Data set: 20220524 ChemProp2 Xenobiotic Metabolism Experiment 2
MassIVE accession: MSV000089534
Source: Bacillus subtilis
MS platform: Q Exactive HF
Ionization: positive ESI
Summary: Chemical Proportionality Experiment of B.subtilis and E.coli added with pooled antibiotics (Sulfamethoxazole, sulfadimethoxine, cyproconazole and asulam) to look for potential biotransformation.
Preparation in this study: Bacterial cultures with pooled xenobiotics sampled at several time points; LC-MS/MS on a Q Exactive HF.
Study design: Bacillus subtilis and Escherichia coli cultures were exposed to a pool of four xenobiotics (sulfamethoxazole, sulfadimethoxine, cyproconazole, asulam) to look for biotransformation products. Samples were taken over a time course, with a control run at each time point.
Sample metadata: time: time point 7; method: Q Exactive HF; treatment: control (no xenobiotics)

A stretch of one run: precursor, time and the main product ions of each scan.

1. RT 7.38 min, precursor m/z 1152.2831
86.0894 | 56; 99.9133 | 52; 303.3120 | 70; 303.3444 | 78; 1152.2791 | 999

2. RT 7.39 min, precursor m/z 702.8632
90.9771 | 654; 158.9639 | 647; 226.9514 | 999; 303.3521 | 32; 362.9259 | 44

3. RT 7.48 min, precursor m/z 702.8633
90.9771 | 797; 158.9640 | 631; 226.9513 | 999; 362.9245 | 55

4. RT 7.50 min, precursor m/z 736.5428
57.0704 | 158; 74.0970 | 999; 220.1411 | 170; 383.1391 | 52; 495.2658 | 101; 551.3318 | 48

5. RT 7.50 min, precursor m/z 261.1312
52.9927 | 35; 57.2820 | 33; 76.2151 | 32; 78.2183 | 41; 94.5241 | 46; 97.7950 | 37; 148.3956 | 38; 217.6270 | 264; 217.6540 | 123; 261.1304 | 999

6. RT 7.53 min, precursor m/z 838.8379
90.9770 | 556; 158.9640 | 496; 226.9512 | 999; 226.9765 | 46; 294.9399 | 45; 303.3382 | 36; 362.9256 | 197; 430.9109 | 59

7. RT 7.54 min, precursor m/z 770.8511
90.9771 | 576; 158.9642 | 580; 226.9513 | 999; 362.9256 | 96

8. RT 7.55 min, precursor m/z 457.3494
64.0745 | 62; 167.8458 | 53; 184.8877 | 75; 303.3190 | 70; 365.8727 | 75; 437.4711 | 59; 457.3523 | 999

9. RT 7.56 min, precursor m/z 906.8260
90.9771 | 403; 158.9638 | 517; 217.9721 | 212; 226.9512 | 999; 294.9391 | 51; 303.3325 | 33; 362.9258 | 234; 430.9121 | 69

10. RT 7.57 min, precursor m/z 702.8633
90.9771 | 710; 158.9640 | 629; 226.9514 | 999; 294.9389 | 32; 303.3407 | 32; 362.9250 | 44

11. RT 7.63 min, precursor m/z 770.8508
90.9771 | 587; 158.9639 | 567; 226.9513 | 999; 362.9251 | 105

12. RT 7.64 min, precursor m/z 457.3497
112.9847 | 52; 184.8884 | 103; 303.3275 | 145; 376.9847 | 62; 457.3506 | 999
